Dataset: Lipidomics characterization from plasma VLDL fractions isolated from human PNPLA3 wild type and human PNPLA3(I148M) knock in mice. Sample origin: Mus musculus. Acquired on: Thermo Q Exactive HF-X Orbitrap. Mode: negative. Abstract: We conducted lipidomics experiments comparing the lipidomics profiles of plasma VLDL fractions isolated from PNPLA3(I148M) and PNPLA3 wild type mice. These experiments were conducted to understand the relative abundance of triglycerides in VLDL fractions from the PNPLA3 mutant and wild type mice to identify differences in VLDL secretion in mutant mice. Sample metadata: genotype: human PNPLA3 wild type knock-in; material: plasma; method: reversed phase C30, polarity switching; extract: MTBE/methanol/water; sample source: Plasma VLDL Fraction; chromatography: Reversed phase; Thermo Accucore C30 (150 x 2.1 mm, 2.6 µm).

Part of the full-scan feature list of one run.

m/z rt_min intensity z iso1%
249.964 3.08 1.1e5 - -
312.043 3.10 2.2e5 - -
248.945 3.10 1.8e5 - -
540.571 3.11 1.2e5 - -
372.114 3.11 1.1e5 - -
265.071 3.13 1.8e5 - -
244.055 3.13 1.2e5 - -
632.883 3.13 8.0e4 - -
573.891 3.13 7.8e4 - -
381.232 3.14 1.8e5 - -
443.151 3.14 9.8e4 - -
806.265 3.14 7.5e4 - -
670.290 3.15 1.2e5 1 43
685.255 3.15 1.0e5 1 60
355.087 3.15 9.0e4 - -
540.227 3.15 7.4e4 - -
215.115 3.17 2.9e5 - -
540.113 3.17 1.7e5 - -
624.859 3.17 1.7e5 - -
261.121 3.17 1.7e5 - -
530.303 3.17 1.4e5 - -
590.898 3.17 1.3e5 - -
540.924 3.17 1.1e5 - -
343.124 3.17 9.3e4 - -
414.125 3.17 8.5e4 - -
229.094 3.18 3.1e5 - -
574.885 3.18 2.9e5 1 26
538.927 3.18 2.1e5 - -
275.100 3.18 1.9e5 - -
568.893 3.18 1.8e5 - -
642.807 3.18 1.3e5 - -
247.105 3.18 1.2e5 - -
744.294 3.18 1.0e5 - -
621.868 3.18 1.0e5 - -
299.098 3.18 1.0e5 - -
585.910 3.18 9.0e4 - -
636.878 3.18 9.0e4 - -
300.081 3.18 8.3e4 - -
371.119 3.20 2.6e5 - -
540.563 3.20 2.4e5 1 29
676.307 3.20 2.0e5 - -
656.823 3.20 2.0e5 - -
623.344 3.20 1.9e5 1 38
582.909 3.20 1.7e5 - -
552.943 3.20 1.6e5 - -
540.091 3.20 1.6e5 - -
224.851 3.20 1.2e5 - -
534.932 3.20 1.1e5 - -
638.813 3.20 9.9e4 - -
548.948 3.20 8.7e4 - -
471.146 3.20 7.4e4 - -
550.945 3.23 1.7e5 - -
208.073 3.23 1.1e5 - -
455.152 3.23 8.0e4 - -
604.852 3.24 3.1e5 1 20
536.930 3.24 2.0e5 1 29
383.080 3.24 1.7e5 - -
610.843 3.24 1.4e5 - -
602.855 3.24 1.3e5 - -
249.009 3.24 1.1e5 - -
554.940 3.24 9.2e4 - -
369.103 3.24 9.1e4 - -
244.114 3.24 7.8e4 - -
267.068 3.26 7.7e4 - -
587.907 3.26 7.4e4 - -
600.920 3.27 8.1e4 - -
367.135 3.27 8.0e4 - -
571.894 3.27 7.6e4 - -
314.909 3.30 3.3e5 - -
249.002 3.30 2.3e5 - -
248.941 3.30 1.9e5 - -
425.259 3.30 1.4e5 - -
616.871 3.32 1.2e5 - -
248.949 3.33 1.6e5 - -
641.379 3.36 1.4e5 1 39
513.369 3.38 2.2e5 - -
469.285 3.39 8.4e4 - -
250.981 3.39 7.3e4 - -
634.335 3.41 1.9e5 1 40
248.730 3.41 7.3e4 - -
272.899 3.44 7.5e4 - -
248.944 3.46 2.2e5 - -
351.222 3.50 1.1e5 - -
484.332 3.53 1.7e5 - -
251.092 3.53 9.7e4 - -
249.964 3.53 8.4e4 - -
371.876 3.56 7.4e4 - -
248.941 3.64 2.5e5 - -
350.271 3.66 1.5e5 - -
346.997 3.66 7.7e4 - -
212.911 3.68 8.0e4 - -
592.363 3.70 2.0e5 1 41
339.233 3.73 2.2e5 1 27
249.006 3.74 2.4e5 - -
249.002 3.77 2.2e5 - -
249.964 3.77 7.4e4 - -
378.933 3.79 1.1e5 - -
680.415 3.83 9.1e4 - -
348.858 3.85 9.7e4 - -
249.120 3.85 8.1e4 - -
526.352 3.87 2.9e5 1 41
248.940 3.87 2.4e5 - -
331.973 3.87 7.6e4 - -
249.007 3.92 2.2e5 - -
436.284 3.98 8.8e4 - -
316.948 3.99 1.1e5 - -
553.371 4.05 9.1e4 - -
552.368 4.10 2.3e5 - -
446.906 4.11 8.5e4 - -
248.831 4.17 8.8e4 - -
580.363 4.19 8.2e4 - -
248.941 4.22 2.1e5 - -
249.002 4.23 2.5e5 - -
249.041 4.25 3.5e5 - -
339.905 4.32 1.3e5 - -
249.009 4.32 1.2e5 - -
338.271 4.34 1.7e5 - -
327.233 4.38 2.7e5 1 29
248.938 4.38 1.1e5 - -
248.945 4.45 2.4e5 - -
248.831 4.45 8.5e4 - -
248.949 4.49 2.0e5 - -
236.930 4.49 8.1e4 - -
224.852 4.51 9.0e4 - -
371.876 4.51 7.7e4 - -
225.908 4.52 7.3e4 - -
242.177 4.52 7.3e4 - -
508.341 4.54 9.7e4 - -
249.118 4.56 7.7e4 - -
248.938 4.58 1.5e5 - -
280.940 4.60 2.6e5 - -
326.270 4.60 1.1e5 - -
249.964 4.60 7.7e4 - -
248.730 4.64 8.9e4 - -
514.895 4.67 7.5e4 - -
249.006 4.70 2.5e5 - -
480.310 4.75 2.6e5 - -
249.964 4.75 7.6e4 - -
248.933 4.78 8.4e4 - -
303.234 4.79 1.9e5 - -
694.432 4.79 1.2e5 - -
481.314 4.79 7.3e4 - -
229.008 4.80 7.6e4 - -
224.850 4.82 1.1e5 - -
424.889 4.86 9.8e4 - -
249.120 4.86 7.8e4 - -
316.096 4.88 1.5e5 - -
227.028 4.88 7.7e4 - -
470.913 4.89 9.5e4 - -
244.055 4.91 1.3e5 - -
272.051 4.91 1.1e5 - -
230.956 4.91 7.5e4 - -
480.961 4.92 1.0e5 - -
299.098 4.92 9.9e4 - -
690.784 4.92 9.2e4 - -
623.865 4.92 9.0e4 - -
568.622 4.92 8.2e4 - -
201.099 4.92 7.8e4 - -
626.856 4.92 7.8e4 - -
371.119 4.94 2.4e5 - -
265.072 4.94 2.1e5 - -
275.100 4.94 1.9e5 - -
1091.728 4.94 1.9e5 1 88
372.114 4.94 1.1e5 - -
651.375 4.94 9.4e4 1 56
670.839 4.94 8.9e4 - -
566.893 4.94 8.2e4 - -
766.307 4.94 7.4e4 - -
704.339 4.95 1.7e5 - -
383.080 4.95 1.7e5 - -
558.334 4.95 1.0e5 - -
455.152 4.95 1.0e5 - -
772.325 4.95 9.7e4 - -
300.081 4.95 7.9e4 - -
568.115 4.97 1.4e5 - -
698.321 4.97 1.1e5 - -
267.068 4.97 9.3e4 - -
249.964 4.97 8.5e4 - -
355.088 4.97 8.3e4 - -
367.135 4.97 8.2e4 - -
396.892 4.97 8.2e4 - -
317.097 4.97 7.4e4 - -
343.124 4.98 1.4e5 - -
443.151 4.98 9.5e4 - -
602.917 4.98 9.1e4 - -
414.125 4.98 8.2e4 - -
668.842 4.99 1.2e5 - -
224.850 4.99 1.1e5 - -
650.832 4.99 9.9e4 - -
369.103 4.99 9.1e4 - -
590.898 5.01 1.3e5 - -
236.930 5.01 1.0e5 - -
251.092 5.01 1.0e5 - -
688.787 5.01 9.8e4 - -
273.034 5.01 9.3e4 - -
589.904 5.01 7.4e4 - -
562.875 5.03 3.5e5 - -
610.843 5.03 1.8e5 - -
658.820 5.03 1.5e5 - -
457.167 5.03 8.1e4 - -
692.781 5.03 7.9e4 - -
654.826 5.04 3.3e5 - -
642.807 5.04 2.0e5 - -
602.854 5.04 1.7e5 - -
500.907 5.04 1.4e5 - -
636.877 5.04 1.1e5 - -
262.990 5.04 9.2e4 - -
312.043 5.05 2.6e5 - -
249.004 5.05 2.5e5 - -
624.859 5.05 2.4e5 1 22
248.945 5.05 2.0e5 - -
534.932 5.05 1.9e5 - -
652.829 5.05 1.9e5 - -
484.955 5.05 1.8e5 - -
598.922 5.05 1.0e5 - -
644.804 5.05 9.4e4 - -
660.818 5.05 8.3e4 - -
248.827 5.05 7.8e4 - -
468.942 5.07 3.0e5 - -
538.861 5.07 2.7e5 - -
582.909 5.07 2.2e5 - -
249.009 5.07 1.3e5 - -
634.880 5.07 1.3e5 - -
600.920 5.07 1.2e5 - -
548.948 5.07 1.2e5 - -
542.854 5.07 1.2e5 - -
666.845 5.07 1.0e5 - -
494.853 5.07 8.8e4 - -
612.840 5.07 8.7e4 - -
534.867 5.07 7.6e4 - -
516.919 5.08 3.4e5 - -
506.897 5.08 2.9e5 - -
554.874 5.08 2.4e5 - -
550.881 5.08 2.3e5 1 21
482.958 5.08 2.2e5 - -
248.997 5.08 2.1e5 - -
294.982 5.08 1.8e5 - -
616.870 5.08 1.6e5 - -
472.936 5.08 1.6e5 - -
556.871 5.08 1.5e5 - -
456.898 5.08 1.4e5 - -
458.895 5.08 1.3e5 - -
249.964 5.08 1.3e5 - -
586.838 5.08 1.2e5 - -
486.952 5.08 1.2e5 - -
522.910 5.08 1.1e5 - -
588.835 5.08 1.1e5 - -
584.841 5.08 1.0e5 - -
460.892 5.08 8.1e4 - -
248.730 5.08 7.7e4 - -
574.819 5.08 7.2e4 - -
656.823 5.10 3.4e5 1 21
536.930 5.10 3.4e5 1 20
210.884 5.10 3.3e5 - -
568.893 5.10 2.7e5 - -
550.945 5.10 2.6e5 - -
470.939 5.10 2.6e5 - -
536.864 5.10 2.4e5 - -
552.943 5.10 2.1e5 - -
640.810 5.10 1.9e5 - -
279.234 5.10 1.8e5 - -
576.882 5.10 1.7e5 - -
540.924 5.10 1.7e5 - -
212.882 5.10 1.6e5 - -
638.813 5.10 1.5e5 - -
466.945 5.10 1.4e5 - -
587.907 5.10 1.2e5 - -
554.940 5.10 1.2e5 - -
506.872 5.10 1.2e5 - -
632.883 5.10 1.1e5 - -
548.883 5.10 9.8e4 - -
472.911 5.10 9.7e4 - -
490.859 5.10 9.6e4 - -
844.949 5.10 8.6e4 - -
227.907 5.10 7.6e4 - -
492.856 5.12 1.3e5 - -
571.894 5.12 9.9e4 - -
540.858 5.13 2.0e5 - -
250.981 5.13 8.0e4 - -
249.117 5.13 7.8e4 - -
508.893 5.15 9.7e4 - -
248.949 5.16 2.1e5 - -
242.177 5.17 7.3e4 - -
249.002 5.33 2.6e5 - -
249.963 5.37 7.8e4 - -
378.933 5.38 9.2e4 - -
248.827 5.44 7.6e4 - -
249.051 5.47 3.6e5 - -
248.942 5.47 2.9e5 - -
247.795 5.47 7.9e4 - -
514.894 5.50 8.1e4 - -
248.950 5.56 2.2e5 - -
212.882 5.56 9.0e4 - -
248.938 5.59 1.5e5 - -
248.830 5.64 8.3e4 - -
346.997 5.67 8.7e4 - -
230.956 5.67 7.5e4 - -
249.006 5.68 3.0e5 - -
582.378 5.73 1.5e5 - -
248.954 5.74 3.4e5 - -
331.973 5.74 8.2e4 - -
249.002 5.80 2.5e5 - -
248.940 5.82 2.8e5 - -
249.010 5.82 1.3e5 - -
249.005 5.95 3.2e5 - -
316.096 5.95 7.4e4 - -
554.383 5.96 9.6e4 - -
844.948 5.96 7.4e4 - -
224.843 5.98 1.2e5 - -
325.184 5.99 7.8e4 - -
248.945 6.06 3.0e5 - -
464.315 6.10 8.2e4 - -
248.730 6.15 7.9e4 - -
219.098 6.15 7.2e4 - -
636.877 6.18 7.4e4 - -
466.331 6.22 1.4e5 - -
248.827 6.28 9.2e4 - -
227.028 6.30 8.1e4 - -
224.847 6.31 1.1e5 - -
248.730 6.33 8.5e4 - -
248.949 6.42 1.8e5 - -
262.990 6.48 8.2e4 - -
376.068 6.51 8.9e4 - -
343.124 6.52 8.0e4 - -
642.807 6.54 2.2e5 - -
636.878 6.54 2.1e5 - -
210.884 6.54 1.1e5 - -
636.815 6.54 1.0e5 - -
622.797 6.54 1.0e5 - -
471.943 6.54 9.9e4 - -
657.826 6.54 9.4e4 - -
688.958 6.54 8.2e4 - -
644.960 6.54 7.3e4 - -
514.922 6.55 3.4e5 - -
552.942 6.55 3.1e5 1 22
458.895 6.55 3.0e5 - -
534.931 6.55 2.7e5 1 26
616.870 6.55 2.4e5 - -
602.854 6.55 2.2e5 - -
638.813 6.55 2.1e5 - -
540.924 6.55 2.0e5 - -
590.832 6.55 1.8e5 - -
572.822 6.55 1.8e5 - -
688.787 6.55 1.6e5 - -
505.903 6.55 1.6e5 - -
566.893 6.55 1.5e5 - -
548.948 6.55 1.5e5 - -
619.871 6.55 1.4e5 - -
521.916 6.55 1.3e5 - -
400.156 6.55 1.1e5 - -
528.937 6.55 9.5e4 - -
596.925 6.55 8.9e4 - -
483.961 6.55 7.3e4 - -
209.154 6.55 7.3e4 - -
586.839 6.57 3.4e5 - -
293.176 6.57 3.1e5 - -
542.854 6.57 2.2e5 - -
255.233 6.57 1.9e5 - -
480.961 6.57 1.9e5 - -
355.159 6.57 1.8e5 - -
540.833 6.57 1.7e5 - -
534.867 6.57 1.5e5 - -
496.850 6.57 1.2e5 - -
626.856 6.57 1.1e5 - -
537.868 6.57 9.2e4 - -
496.974 6.57 8.8e4 - -
638.874 6.57 8.4e4 - -
704.799 6.57 8.4e4 - -
346.998 6.57 8.3e4 - -
510.888 6.57 7.5e4 - -
256.955 6.57 7.4e4 - -
224.846 6.58 1.3e5 - -
602.917 6.58 1.2e5 - -
666.845 6.58 1.2e5 - -
242.176 6.60 9.0e4 - -
477.305 6.61 3.1e5 1 33
249.010 6.61 1.2e5 - -
212.979 6.63 1.3e5 - -
330.112 6.63 8.3e4 - -
463.290 6.64 1.5e5 - -
672.836 6.64 9.9e4 - -
551.949 6.64 8.1e4 - -
384.948 6.64 7.8e4 - -
632.883 6.65 2.1e5 - -
250.980 6.65 8.4e4 - -
690.784 6.67 1.6e5 - -
668.842 6.67 1.5e5 - -
354.302 6.67 1.3e5 - -
770.961 6.67 1.3e5 - -
650.832 6.67 1.1e5 - -
526.816 6.67 9.9e4 - -
539.930 6.67 7.5e4 - -
262.075 6.67 7.5e4 - -
535.935 6.67 7.2e4 - -
281.249 6.68 3.5e5 - -
550.945 6.68 3.3e5 - -
466.945 6.68 3.1e5 - -
486.952 6.68 2.5e5 - -
634.881 6.68 2.4e5 - -
470.913 6.68 2.0e5 - -
